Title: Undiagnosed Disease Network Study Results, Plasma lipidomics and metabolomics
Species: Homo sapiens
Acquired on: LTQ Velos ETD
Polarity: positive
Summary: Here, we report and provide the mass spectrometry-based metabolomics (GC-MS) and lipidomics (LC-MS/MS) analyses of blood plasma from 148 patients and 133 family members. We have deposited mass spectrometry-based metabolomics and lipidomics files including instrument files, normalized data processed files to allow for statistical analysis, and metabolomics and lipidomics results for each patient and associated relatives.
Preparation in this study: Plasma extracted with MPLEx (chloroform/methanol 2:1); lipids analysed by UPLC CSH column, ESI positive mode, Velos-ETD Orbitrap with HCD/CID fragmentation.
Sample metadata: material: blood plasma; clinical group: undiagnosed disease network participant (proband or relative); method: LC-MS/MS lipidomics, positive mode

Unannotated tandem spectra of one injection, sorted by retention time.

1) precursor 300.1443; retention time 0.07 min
[
138.0200, 0.04;
139.1526, 0.06;
171.1265, 0.05;
173.0930, 0.05;
179.0776, 0.05;
197.0841, 0.12;
218.9986, 0.11;
240.1242, 0.06;
240.8339, 0.11;
258.0925, 0.20;
265.2813, 0.13;
271.2463, 0.10;
282.1627, 1.00;
283.1996, 0.89
]

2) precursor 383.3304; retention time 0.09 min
[
157.0993, 0.14;
175.1442, 0.09;
213.2162, 0.13;
239.2138, 0.14;
247.2743, 0.21;
271.1779, 0.10;
284.9146, 0.10;
301.0487, 0.12;
309.2724, 0.10;
323.0299, 0.44;
325.2356, 0.23;
327.3331, 0.14;
355.1985, 0.09;
365.2682, 1.00
]

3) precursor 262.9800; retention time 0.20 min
[
83.0952, 0.03;
105.0763, 0.30;
129.0638, 0.11;
137.1167, 0.07;
149.1891, 0.03;
153.1895, 0.03;
165.0691, 0.04;
176.2159, 0.03;
181.0084, 0.05;
203.1503, 0.08;
217.1634, 0.16;
227.1407, 0.08;
235.1624, 0.02;
245.2409, 1.00
]

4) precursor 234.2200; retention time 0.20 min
[
128.9535, 0.23;
234.2216, 1.00
]

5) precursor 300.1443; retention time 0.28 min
[
154.0197, 0.13;
209.8697, 0.06;
215.0778, 0.22;
224.1500, 0.09;
226.1343, 0.09;
230.8640, 0.09;
240.9320, 0.37;
242.1507, 0.07;
243.0657, 0.15;
259.0940, 0.26;
272.1926, 0.11;
280.1877, 0.14;
282.3121, 0.61;
283.2444, 1.00
]

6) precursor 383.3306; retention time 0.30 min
[
239.1979, 0.14;
247.2538, 0.18;
285.2743, 0.23;
297.8835, 0.19;
299.0148, 0.19;
301.0083, 0.14;
311.0206, 0.16;
322.9633, 0.30;
324.1771, 0.19;
339.0656, 0.14;
347.2501, 0.22;
364.6844, 0.16;
365.3276, 1.00;
366.1569, 0.27
]

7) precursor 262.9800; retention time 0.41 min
[
104.9826, 0.28;
128.9559, 0.12;
132.1440, 1.00;
147.0372, 0.05;
149.1689, 0.07;
161.1471, 0.06;
164.9837, 0.06;
174.9608, 0.05;
178.9727, 0.09;
181.0728, 0.12;
203.0166, 0.07;
217.1816, 0.05;
227.2487, 0.06;
245.1518, 0.43
]

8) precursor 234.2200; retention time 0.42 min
[
128.9534, 0.22;
234.2215, 1.00
]

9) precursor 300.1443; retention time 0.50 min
[
108.0775, 0.14;
185.0670, 0.14;
214.9369, 0.21;
219.0105, 0.22;
225.1692, 0.09;
237.0530, 0.08;
240.2507, 0.21;
240.9732, 0.13;
242.2467, 0.16;
257.9755, 0.14;
265.2926, 0.10;
282.2878, 1.00;
283.2857, 0.77;
284.1711, 0.09
]

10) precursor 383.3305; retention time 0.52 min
[
247.2333, 0.18;
267.0679, 0.08;
285.3304, 0.16;
292.9285, 0.08;
297.9973, 0.08;
301.0016, 0.13;
323.1179, 0.21;
323.9467, 0.10;
325.2099, 0.19;
339.2005, 0.09;
339.9404, 0.08;
365.3127, 1.00;
366.3174, 0.12;
374.8422, 0.09
]

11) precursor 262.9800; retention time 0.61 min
[
104.9720, 0.23;
128.9325, 0.04;
129.9405, 0.04;
132.0836, 1.00;
145.0278, 0.05;
157.0585, 0.03;
165.1244, 0.06;
180.9807, 0.05;
199.0325, 0.06;
203.1420, 0.07;
219.0113, 0.03;
233.1477, 0.06;
240.0927, 0.05;
245.2161, 0.41
]

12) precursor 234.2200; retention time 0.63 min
[
128.9534, 0.22;
234.2215, 1.00
]

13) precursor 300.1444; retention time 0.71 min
[
156.1127, 0.05;
168.1326, 0.09;
194.2257, 0.06;
199.0785, 0.11;
216.1901, 0.05;
240.1437, 0.23;
242.0806, 0.28;
258.2239, 0.16;
258.9779, 0.25;
265.2789, 0.18;
271.2687, 0.08;
282.2506, 0.76;
283.2555, 1.00;
285.9929, 0.09
]

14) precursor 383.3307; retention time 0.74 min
[
157.1070, 0.11;
175.1214, 0.14;
253.2921, 0.16;
271.2408, 0.17;
273.2970, 0.19;
285.1031, 0.26;
301.1951, 0.24;
320.1066, 0.13;
322.9591, 0.31;
324.0806, 0.16;
325.2988, 0.41;
357.0786, 0.12;
365.3929, 1.00;
366.2977, 0.32
]

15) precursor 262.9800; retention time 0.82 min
[
104.0289, 0.03;
104.9964, 0.16;
109.0458, 0.02;
129.0424, 0.08;
132.1674, 1.00;
164.9535, 0.05;
167.1163, 0.04;
204.8672, 0.04;
207.2583, 0.11;
235.2859, 0.03;
245.2916, 0.48
]

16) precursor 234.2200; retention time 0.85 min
[
128.9533, 0.20;
234.2214, 1.00
]

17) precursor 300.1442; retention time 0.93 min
[
145.0201, 0.05;
162.1085, 0.07;
177.2054, 0.06;
197.2432, 0.06;
200.1783, 0.04;
206.0278, 0.09;
225.9082, 0.04;
229.0450, 0.10;
240.0680, 0.17;
241.1476, 0.10;
242.2267, 0.05;
255.2143, 0.05;
258.2153, 0.20;
282.3200, 1.00
]

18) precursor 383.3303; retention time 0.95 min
[
163.1375, 0.16;
199.1619, 0.13;
225.1407, 0.09;
247.1515, 0.11;
298.8942, 0.10;
300.9741, 0.12;
323.0472, 0.23;
325.0408, 0.32;
338.9767, 0.12;
341.0716, 0.09;
355.2915, 0.12;
365.2594, 1.00;
366.2741, 0.18;
383.3323, 0.34
]

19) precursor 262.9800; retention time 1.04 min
[
105.0592, 0.25;
128.9590, 0.08;
132.1664, 1.00;
163.1948, 0.07;
180.0953, 0.03;
181.1092, 0.11;
203.2207, 0.10;
204.2434, 0.06;
204.9528, 0.07;
206.1195, 0.03;
221.2579, 0.04;
235.2801, 0.05;
245.2349, 0.46;
253.9417, 0.05
]

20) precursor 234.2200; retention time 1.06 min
[
128.9535, 0.22;
234.2217, 1.00
]

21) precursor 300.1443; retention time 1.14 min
[
88.1115, 0.05;
172.1280, 0.11;
173.1145, 0.10;
180.1135, 0.07;
214.1926, 0.12;
214.9604, 0.09;
218.9451, 0.05;
240.0557, 0.10;
241.1376, 0.10;
242.2300, 0.14;
258.2094, 0.42;
282.1684, 1.00;
283.2946, 0.30;
295.1564, 0.15
]

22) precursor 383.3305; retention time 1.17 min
[
151.1688, 0.09;
163.2116, 0.12;
175.1467, 0.08;
219.1881, 0.11;
253.1918, 0.13;
271.2331, 0.11;
285.2168, 0.09;
309.1925, 0.19;
323.0385, 0.22;
324.2272, 0.12;
325.1227, 0.14;
341.0066, 0.11;
355.2788, 0.27;
365.3482, 1.00
]

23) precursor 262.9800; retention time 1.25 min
[
105.0896, 0.49;
121.1056, 0.19;
129.1359, 0.08;
133.0549, 0.09;
151.1360, 0.09;
165.0595, 0.19;
175.2028, 0.12;
176.1279, 0.11;
181.1030, 0.13;
203.2173, 0.10;
226.2142, 0.08;
227.1065, 0.09;
235.2637, 0.09;
245.2211, 1.00
]

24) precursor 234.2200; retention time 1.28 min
[
118.9723, 0.01;
128.9534, 0.23;
234.2215, 1.00
]

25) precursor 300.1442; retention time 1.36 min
[
168.0580, 0.06;
180.1241, 0.06;
210.2057, 0.10;
212.2451, 0.08;
213.1959, 0.06;
215.0806, 0.08;
215.9371, 0.07;
226.2383, 0.09;
229.8528, 0.09;
241.0521, 0.08;
256.0305, 0.16;
273.0944, 0.10;
282.2980, 1.00;
283.2724, 0.84
]

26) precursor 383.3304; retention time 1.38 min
[
157.1946, 0.14;
185.2338, 0.07;
245.2651, 0.07;
285.2492, 0.08;
287.1078, 0.09;
299.1478, 0.09;
301.1700, 0.08;
303.3152, 0.09;
323.0516, 0.28;
324.0399, 0.07;
325.1886, 0.16;
327.2821, 0.07;
339.0860, 0.17;
365.3090, 1.00
]

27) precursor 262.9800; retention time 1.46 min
[
104.9868, 0.21;
123.0948, 0.08;
132.0769, 1.00;
165.0688, 0.11;
177.1545, 0.03;
181.0463, 0.06;
192.8040, 0.05;
203.0195, 0.05;
207.2023, 0.05;
220.1364, 0.03;
221.1114, 0.04;
221.9135, 0.06;
245.2822, 0.66;
246.1111, 0.10
]

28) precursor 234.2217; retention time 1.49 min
[
118.9708, 0.01;
128.9534, 0.24;
164.1424, 0.01;
234.2214, 1.00
]

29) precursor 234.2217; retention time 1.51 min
[
129.0586, 1.00;
133.1042, 0.39;
152.9863, 0.42;
175.0937, 0.80;
192.2304, 0.35;
192.9226, 0.12
]

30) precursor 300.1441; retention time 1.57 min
[
113.9088, 0.15;
161.0546, 0.09;
169.1720, 0.07;
171.0939, 0.07;
212.1795, 0.14;
218.2468, 0.08;
224.1837, 0.07;
240.0472, 0.25;
241.0638, 0.09;
242.1603, 0.17;
254.1994, 0.09;
264.0233, 0.07;
281.1799, 0.15;
283.2146, 1.00
]

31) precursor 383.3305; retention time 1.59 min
[
131.1540, 0.09;
139.0849, 0.09;
157.1147, 0.08;
163.0344, 0.17;
213.1669, 0.08;
299.0711, 0.11;
323.0849, 0.26;
323.9695, 0.09;
325.2367, 0.13;
327.3376, 0.10;
339.2069, 0.15;
341.8002, 0.10;
365.3136, 1.00;
366.1755, 0.21
]

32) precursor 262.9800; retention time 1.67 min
[
105.0580, 0.36;
129.0257, 0.04;
130.0587, 0.03;
132.1597, 1.00;
165.0015, 0.03;
175.2107, 0.07;
181.1003, 0.12;
185.0704, 0.03;
190.0063, 0.03;
205.1612, 0.08;
217.0932, 0.05;
221.0015, 0.04;
245.1626, 0.49;
246.2262, 0.07
]

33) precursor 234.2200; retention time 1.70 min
[
128.9534, 0.24;
234.2215, 1.00
]

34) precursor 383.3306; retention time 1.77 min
[
163.2054, 0.10;
165.0655, 0.08;
219.1928, 0.11;
229.2281, 0.07;
259.2266, 0.08;
271.2398, 0.07;
285.1769, 0.15;
298.8851, 0.16;
300.9996, 0.11;
323.0565, 0.15;
324.9863, 0.11;
337.4182, 0.08;
365.3391, 1.00;
366.2314, 0.16
]

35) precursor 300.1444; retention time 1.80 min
[
88.0701, 0.08;
102.1212, 0.07;
172.0406, 0.07;
224.1001, 0.06;
240.2686, 0.08;
241.0970, 0.09;
243.8793, 0.08;
255.2786, 0.19;
257.0107, 0.13;
264.1126, 0.17;
268.3177, 0.13;
280.0111, 0.10;
282.1173, 0.43;
283.2569, 1.00
]

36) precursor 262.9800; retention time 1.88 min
[
105.1368, 0.39;
123.0649, 0.06;
132.1282, 1.00;
181.1735, 0.04;
191.1852, 0.04;
199.1191, 0.04;
203.0489, 0.06;
204.9971, 0.04;
217.1797, 0.06;
218.9742, 0.09;
221.0789, 0.05;
235.2374, 0.04;
245.2762, 0.52;
246.2719, 0.05
]

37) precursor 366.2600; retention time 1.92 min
[
129.0261, 0.08;
209.2388, 0.08;
214.1534, 0.06;
279.2574, 0.22;
281.0532, 0.11;
284.2563, 0.13;
285.0650, 0.16;
296.3607, 0.12;
306.0955, 0.12;
308.8515, 0.09;
330.3143, 0.07;
331.3938, 0.36;
348.1889, 0.36;
349.3164, 1.00
]

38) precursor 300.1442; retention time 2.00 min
[
88.1065, 0.06;
137.0702, 0.05;
168.0875, 0.11;
200.2441, 0.05;
218.8482, 0.15;
225.1899, 0.07;
229.0927, 0.05;
241.0869, 0.18;
241.9895, 0.08;
250.1647, 0.09;
258.0949, 0.15;
258.9466, 0.09;
282.1888, 0.65;
283.2168, 1.00
]

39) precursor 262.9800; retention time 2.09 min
[
104.9819, 0.36;
132.1296, 1.00;
132.9295, 0.09;
149.0980, 0.05;
181.0040, 0.05;
191.0561, 0.12;
202.8217, 0.04;
204.9218, 0.09;
217.1557, 0.06;
219.0876, 0.04;
220.9991, 0.07;
243.1928, 0.04;
245.2488, 0.55;
246.1418, 0.13
]

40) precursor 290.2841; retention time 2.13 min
[
163.2059, 0.05;
167.1929, 0.05;
187.1299, 0.05;
203.1889, 0.09;
218.1502, 0.05;
227.1516, 0.12;
232.0167, 0.06;
245.1909, 0.11;
254.0258, 0.04;
255.0764, 0.12;
262.2011, 0.10;
272.1577, 0.15;
273.1559, 1.00;
275.3419, 0.06
]

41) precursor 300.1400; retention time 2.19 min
[
199.1771, 0.07;
239.1721, 0.10;
240.1172, 0.09;
241.0414, 0.08;
242.1188, 0.07;
248.2840, 0.09;
254.2140, 0.11;
255.1656, 0.06;
258.9359, 0.48;
272.0675, 0.13;
277.0566, 0.21;
282.1842, 0.51;
283.1759, 1.00;
283.9657, 0.06
]

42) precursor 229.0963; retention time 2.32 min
[
59.0340, 1.00;
114.0471, 0.04;
117.1362, 0.73;
135.0901, 0.04;
142.9177, 0.05;
145.0951, 0.06;
154.8942, 0.07;
164.9444, 0.07;
169.1924, 0.10;
183.0507, 0.06;
187.1254, 0.06;
197.0159, 0.04;
211.0966, 0.28;
212.1163, 0.08
]

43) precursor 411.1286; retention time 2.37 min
[
127.0154, 0.35;
138.8647, 0.06;
180.9064, 0.06;
197.0580, 0.22;
227.0678, 1.00;
245.2768, 0.07;
251.9308, 0.06;
257.9758, 0.07;
353.0757, 0.17;
363.1839, 0.08;
390.7720, 0.05
]

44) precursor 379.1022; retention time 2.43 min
[
281.3185, 0.04;
291.1165, 0.13;
292.0579, 0.17;
315.3517, 0.03;
319.2621, 0.02;
321.0617, 1.00;
335.1174, 0.03;
343.2850, 0.04;
347.2631, 0.06;
349.2630, 0.03;
361.3190, 0.35;
362.2233, 0.04;
365.1682, 0.02;
370.8620, 0.09
]

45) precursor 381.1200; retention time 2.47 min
[
195.2160, 0.03;
291.1534, 0.04;
293.0392, 0.18;
294.0684, 0.13;
321.1426, 0.13;
322.1399, 0.04;
323.0542, 1.00;
335.2845, 0.04;
337.1908, 0.03;
345.3325, 0.03;
349.2097, 0.07;
362.2488, 0.09;
363.3213, 0.18;
364.2248, 0.03
]

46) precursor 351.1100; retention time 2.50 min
[
115.8946, 0.25;
128.9536, 0.84;
163.1174, 0.39;
164.1221, 0.33;
171.1196, 0.59;
186.9947, 0.32;
191.0887, 0.27;
192.0958, 1.00;
193.1000, 0.86;
210.1293, 0.87;
211.1328, 0.75;
222.2307, 0.24;
254.0923, 0.38;
305.3165, 0.30
]

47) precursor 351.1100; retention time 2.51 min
[
171.1503, 0.20;
192.0127, 0.14;
210.2158, 0.72;
211.1569, 0.65;
237.1941, 0.13;
238.1238, 0.26;
269.0356, 0.93;
291.0909, 0.23;
292.8937, 0.19;
315.3722, 0.15;
319.0674, 0.26;
321.0519, 0.31;
331.4114, 0.27;
333.3752, 1.00
]

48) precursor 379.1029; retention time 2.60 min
[
221.2796, 0.06;
259.1219, 0.04;
287.3099, 0.10;
290.9908, 0.06;
297.2034, 0.06;
305.2415, 0.04;
319.1682, 0.18;
321.1085, 1.00;
335.1003, 0.05;
343.3008, 0.06;
347.1755, 0.07;
361.0842, 0.28;
362.0542, 0.11;
370.8352, 0.13
]

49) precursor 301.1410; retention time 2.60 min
[
128.9534, 0.01;
136.9497, 0.01;
219.0976, 0.01;
241.0976, 0.01;
245.0777, 0.02;
255.1129, 0.14;
283.1073, 0.03;
301.1447, 1.00
]

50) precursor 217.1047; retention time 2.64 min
[
111.0480, 0.15;
115.1478, 0.14;
125.0980, 0.20;
129.0865, 0.23;
145.1121, 0.12;
147.1738, 0.14;
155.0677, 0.32;
158.0893, 0.21;
173.1488, 0.20;
175.0988, 0.29;
176.0534, 0.15;
185.1137, 0.41;
199.1130, 1.00;
199.8356, 0.17
]

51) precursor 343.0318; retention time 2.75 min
[
183.0921, 0.09;
197.1659, 0.10;
211.0150, 0.08;
227.1588, 0.09;
240.2648, 0.27;
243.1352, 0.15;
255.1743, 0.57;
261.1151, 0.47;
268.2480, 0.15;
283.2119, 0.13;
299.3032, 0.12;
311.1861, 1.00;
325.2397, 0.23;
326.2669, 0.17
]

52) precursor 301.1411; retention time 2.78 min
[
128.9536, 0.03;
241.1427, 0.01;
242.1469, 0.01;
245.0782, 0.02;
255.1129, 0.05;
283.1109, 0.01;
301.1437, 1.00
]

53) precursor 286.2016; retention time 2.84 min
[
85.0934, 0.21;
105.0295, 0.10;
125.1006, 0.05;
144.1066, 0.02;
177.1160, 0.03;
204.1646, 1.00;
205.0687, 0.02;
226.1844, 0.05;
227.0916, 0.95;
228.1795, 0.04;
254.0785, 0.02;
268.2111, 0.07;
269.1641, 0.07
]

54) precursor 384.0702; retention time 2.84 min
[
123.9439, 0.07;
283.1152, 0.06;
305.0971, 1.00;
384.0697, 0.60
]

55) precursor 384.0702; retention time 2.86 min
[
97.1248, 0.02;
123.9569, 0.06;
157.1524, 0.04;
247.3118, 0.06;
271.2677, 0.03;
283.1447, 0.29;
299.1758, 0.02;
305.1372, 1.00;
326.2863, 0.02;
351.0342, 0.04;
352.0594, 0.16;
365.4304, 0.15;
366.2979, 0.19;
367.2928, 0.05
]

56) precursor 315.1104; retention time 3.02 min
[
85.0195, 0.23;
135.1244, 0.04;
153.0945, 0.17;
154.1114, 0.02;
255.1026, 1.00;
256.1003, 0.31;
283.0844, 0.09;
287.0578, 0.03;
297.2336, 0.10;
298.1485, 0.02
]

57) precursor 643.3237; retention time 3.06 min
[
526.5071, 0.04;
545.3403, 0.04;
558.2343, 0.09;
561.1404, 0.18;
583.2352, 0.10;
584.3080, 0.09;
585.2623, 1.00;
585.9900, 0.03;
597.2742, 0.03;
599.2919, 0.03;
611.2943, 0.03;
617.2842, 0.05;
625.4866, 0.08;
635.7109, 0.03
]

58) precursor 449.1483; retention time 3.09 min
[
260.9922, 0.08;
337.0233, 0.55;
393.0858, 1.00;
449.1486, 0.12
]

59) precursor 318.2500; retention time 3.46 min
[
144.1014, 0.01;
155.1430, 0.01;
156.1468, 0.02;
157.1507, 0.01;
257.1745, 0.02;
258.1779, 0.14;
259.1805, 0.14;
318.2537, 1.00
]

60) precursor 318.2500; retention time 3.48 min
[
86.0965, 0.08;
155.0347, 0.09;
156.2024, 0.04;
161.1494, 0.03;
257.2020, 0.17;
258.1645, 0.61;
259.1900, 1.00;
260.1689, 0.08;
272.3405, 0.04;
282.2198, 0.02;
291.3226, 0.02;
300.3670, 0.11;
301.1883, 0.06;
305.1234, 0.03
]

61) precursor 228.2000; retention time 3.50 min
[
133.1246, 0.03;
155.1216, 0.02;
175.0910, 0.45;
193.0829, 0.94;
196.0878, 0.03;
210.1573, 0.22;
211.1346, 1.00
]

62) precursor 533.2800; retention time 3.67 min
[
443.2625, 0.15;
448.0861, 0.10;
451.0912, 0.25;
469.2172, 0.54;
473.0982, 0.16;
475.0948, 0.16;
479.3529, 0.09;
488.9857, 0.11;
497.3389, 0.18;
501.2467, 0.77;
515.3840, 1.00;
516.4836, 0.17;
524.8531, 0.24;
533.2786, 0.30
]

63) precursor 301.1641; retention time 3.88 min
[
173.0953, 0.12;
187.1566, 0.15;
191.1983, 0.08;
193.1782, 0.11;
197.1485, 0.07;
213.2200, 0.13;
227.2186, 0.15;
241.1869, 0.36;
245.2607, 0.12;
248.2661, 0.10;
255.2469, 0.24;
259.0107, 0.10;
283.2094, 1.00;
284.1453, 0.85
]

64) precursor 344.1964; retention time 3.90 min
[
100.8739, 0.10;
104.9920, 1.00;
128.9533, 0.39;
144.9411, 0.11;
154.9091, 0.11;
218.7736, 0.11;
262.8985, 0.26;
262.9817, 0.66;
273.7831, 0.12;
285.1957, 0.29;
301.2347, 0.12;
322.8766, 0.10
]

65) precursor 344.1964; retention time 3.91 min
[
85.0930, 0.13;
86.0685, 0.08;
95.1084, 0.09;
240.2913, 0.12;
241.2487, 0.22;
243.2197, 0.09;
254.2537, 0.08;
259.2071, 0.07;
263.0238, 0.48;
283.2224, 0.16;
284.2568, 0.88;
285.2133, 1.00;
286.2593, 0.31;
327.3387, 0.50
]

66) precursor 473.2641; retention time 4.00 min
[
313.1692, 0.06;
357.2321, 0.06;
361.1121, 0.06;
365.2952, 0.06;
377.2879, 0.10;
391.0067, 0.12;
413.1930, 0.22;
415.1513, 0.15;
417.2988, 0.18;
419.3727, 0.10;
427.2758, 0.08;
437.3695, 0.47;
454.3707, 0.08;
455.2664, 1.00
]

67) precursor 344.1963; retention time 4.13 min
[
85.1224, 0.13;
240.2480, 0.08;
241.2807, 0.08;
244.0709, 0.03;
263.0248, 0.03;
284.0733, 0.02;
285.1764, 1.00;
286.1641, 0.11;
300.1909, 0.03;
302.1299, 0.03;
307.9843, 0.02;
326.2923, 0.17;
327.1742, 0.29;
330.1976, 0.02
]

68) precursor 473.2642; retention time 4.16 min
[
227.0925, 0.12;
255.2660, 0.12;
301.1495, 0.21;
357.0567, 0.44;
361.3226, 0.15;
367.3376, 0.13;
377.1784, 0.11;
409.2725, 0.12;
411.3399, 0.12;
412.9377, 0.65;
415.1615, 0.33;
417.2309, 0.20;
437.3204, 0.61;
455.3814, 1.00
]

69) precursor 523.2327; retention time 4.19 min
[
126.1145, 0.44;
146.8634, 0.43;
237.2698, 0.50;
292.9339, 0.43;
294.8779, 0.47;
385.2944, 0.51;
403.8656, 0.46;
411.7977, 0.37;
504.5064, 1.00;
521.0015, 0.48
]

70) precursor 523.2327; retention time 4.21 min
[
266.2874, 0.12;
395.0505, 0.12;
407.1537, 0.19;
409.2278, 0.12;
437.9862, 0.15;
438.8715, 0.11;
463.0752, 0.23;
465.1694, 1.00;
479.2296, 0.18;
480.8697, 0.10;
487.3118, 0.29;
504.5727, 0.95;
505.4709, 0.78;
506.4378, 0.15
]

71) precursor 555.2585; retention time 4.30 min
[
473.2550, 0.03;
495.0750, 0.05;
496.3468, 0.09;
497.2209, 1.00;
510.9765, 0.02;
536.5060, 0.04;
537.6101, 0.15
]

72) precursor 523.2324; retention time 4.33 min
[
425.1685, 0.04;
441.0789, 0.04;
462.2191, 0.04;
463.3300, 0.14;
465.1828, 1.00;
468.2075, 0.05;
478.7576, 0.03;
488.3662, 0.03;
504.6540, 0.36;
505.4682, 0.23;
506.1595, 0.04;
514.0291, 0.04;
515.2452, 0.05;
517.2731, 0.03
]

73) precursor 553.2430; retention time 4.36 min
[
465.1155, 0.31;
466.1465, 0.21;
495.1451, 1.00;
535.3043, 0.05
]

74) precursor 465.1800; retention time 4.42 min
[
331.0952, 0.04;
377.0216, 0.02;
387.1621, 0.49;
407.1339, 0.04;
408.1113, 0.18;
409.0887, 1.00;
433.1215, 0.75;
447.3035, 0.06
]

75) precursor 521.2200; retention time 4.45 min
[
95.0856, 0.06;
105.0841, 0.05;
109.9743, 0.05;
238.8246, 0.06;
264.2687, 0.60;
265.2701, 0.14;
274.1627, 0.06;
280.2638, 0.30;
281.2708, 0.06;
282.2779, 0.14;
359.2224, 0.05;
488.3633, 0.06;
502.4977, 1.00;
503.5016, 0.41
]

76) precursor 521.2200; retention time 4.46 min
[
264.2757, 0.23;
265.3278, 0.04;
279.2601, 0.02;
280.2872, 0.05;
281.3116, 0.02;
346.4303, 0.03;
449.3189, 0.02;
459.7469, 0.02;
461.2214, 0.02;
485.5093, 0.03;
502.5371, 1.00;
503.4874, 0.45;
504.3927, 0.03
]

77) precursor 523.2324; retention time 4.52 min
[
265.1376, 0.03;
348.2432, 0.03;
355.3361, 0.11;
381.2526, 0.03;
441.1597, 0.05;
461.1927, 0.05;
463.1729, 0.30;
465.1421, 1.00;
467.1870, 0.04;
479.3499, 0.02;
487.3712, 0.04;
491.3246, 0.04;
504.5184, 0.38;
505.4410, 0.21
]

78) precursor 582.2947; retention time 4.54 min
[
181.0260, 0.02;
195.0415, 0.25;
283.1102, 0.03;
313.1193, 0.08;
369.1821, 0.21;
439.1273, 0.71;
495.1902, 1.00
]

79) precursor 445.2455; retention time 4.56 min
[
165.0822, 0.05;
177.1305, 0.05;
196.9706, 0.07;
333.1355, 0.07;
340.9791, 0.05;
362.9180, 0.13;
367.2151, 0.09;
381.2769, 0.05;
385.3542, 0.13;
387.1549, 0.09;
408.3517, 0.06;
409.3621, 0.30;
427.2903, 1.00;
429.0971, 0.35
]

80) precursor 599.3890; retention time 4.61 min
[
159.0457, 0.03;
184.1481, 0.53;
202.1207, 0.02;
216.1148, 0.30;
298.1994, 1.00;
302.2094, 0.11;
385.2764, 0.21;
459.2789, 0.06;
467.3556, 0.17;
499.3117, 0.49;
517.2169, 0.04;
539.1377, 0.09;
541.2399, 0.02;
581.4246, 0.02
]

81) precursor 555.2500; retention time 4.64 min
[
472.9005, 0.04;
495.1290, 0.27;
496.1414, 1.00;
497.1510, 0.97;
518.9625, 0.03;
536.3480, 0.03;
537.3218, 0.14;
546.7979, 0.03
]

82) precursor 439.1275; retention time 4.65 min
[
165.1010, 0.02;
179.1058, 0.02;
195.0964, 0.78;
259.1723, 0.02;
283.2025, 0.04;
313.1090, 1.00;
327.1360, 0.04;
357.2055, 0.03;
379.2057, 0.02;
383.0360, 0.44;
403.3861, 0.04;
420.3822, 0.03;
421.3026, 0.17
]

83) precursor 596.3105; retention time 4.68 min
[
210.1199, 0.13;
490.5479, 0.09;
495.2085, 1.00;
503.2423, 0.06;
509.2249, 0.43;
511.2048, 0.13;
514.7155, 0.15;
533.2048, 0.09;
536.1500, 0.26;
538.5328, 0.17;
561.3577, 0.06;
577.6213, 0.17;
578.3456, 0.15;
579.2952, 0.23
]

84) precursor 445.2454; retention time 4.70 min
[
128.1152, 0.06;
263.8553, 0.08;
273.2413, 0.07;
288.9837, 0.07;
332.3345, 0.23;
333.1718, 0.09;
361.0779, 0.07;
381.3387, 0.08;
388.8285, 0.08;
391.1377, 0.10;
401.1723, 0.15;
409.4895, 0.34;
427.3786, 1.00;
429.0622, 0.08
]

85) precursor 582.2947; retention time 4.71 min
[
179.0464, 0.02;
181.0260, 0.02;
195.0415, 0.16;
313.1204, 0.08;
369.1821, 0.23;
439.1277, 0.51;
495.1902, 1.00
]

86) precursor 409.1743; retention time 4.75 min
[
321.3305, 0.08;
322.2424, 0.06;
327.0039, 0.21;
331.2786, 0.08;
338.2867, 0.36;
348.2379, 0.13;
349.2211, 0.21;
350.9469, 0.15;
353.2051, 0.07;
363.2435, 0.11;
373.3727, 0.22;
390.2397, 0.17;
391.2260, 1.00;
392.2298, 0.19
]

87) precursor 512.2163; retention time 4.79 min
[
183.9453, 0.12;
288.1828, 0.09;
312.2958, 0.15;
325.1974, 0.11;
327.3679, 0.08;
427.2044, 0.40;
452.3236, 0.14;
454.3707, 0.15;
456.0999, 0.07;
467.4903, 0.10;
476.2723, 0.11;
493.5237, 0.24;
494.3948, 0.82;
495.3908, 1.00
]

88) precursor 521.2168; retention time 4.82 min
[
264.2224, 0.21;
265.2025, 0.04;
279.1993, 0.05;
280.2214, 0.05;
282.3280, 0.03;
345.2185, 0.02;
347.3154, 0.15;
461.1264, 0.02;
463.0419, 0.02;
485.2561, 0.07;
491.5211, 0.02;
502.4335, 1.00;
503.4210, 0.55;
504.3844, 0.05
]

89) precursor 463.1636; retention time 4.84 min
[
189.0759, 0.05;
245.1292, 0.06;
253.1306, 0.06;
274.9939, 0.32;
313.2997, 0.05;
351.0862, 0.17;
403.3513, 0.11;
407.1816, 1.00;
408.1789, 0.05;
419.1525, 0.11;
427.3921, 0.17;
444.5111, 0.14;
445.3196, 0.68;
446.1883, 0.07
]

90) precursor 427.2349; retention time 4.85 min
[
111.0444, 0.40;
122.9916, 0.21;
128.9533, 0.87;
163.0381, 0.19;
178.7850, 0.18;
243.2501, 0.21;
262.9004, 0.26;
262.9803, 1.00;
269.1493, 0.25;
286.9400, 0.36;
299.6841, 0.21;
318.8970, 0.39;
344.8774, 0.47;
409.3105, 0.86
]

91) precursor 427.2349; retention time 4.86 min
[
128.9826, 0.14;
269.2350, 0.32;
295.3062, 0.05;
299.2007, 0.05;
315.2366, 0.11;
343.0639, 0.05;
344.9462, 0.28;
367.0817, 0.27;
369.1301, 0.26;
391.2703, 0.15;
399.3500, 0.08;
408.2883, 0.05;
409.2660, 1.00;
410.2891, 0.10
]
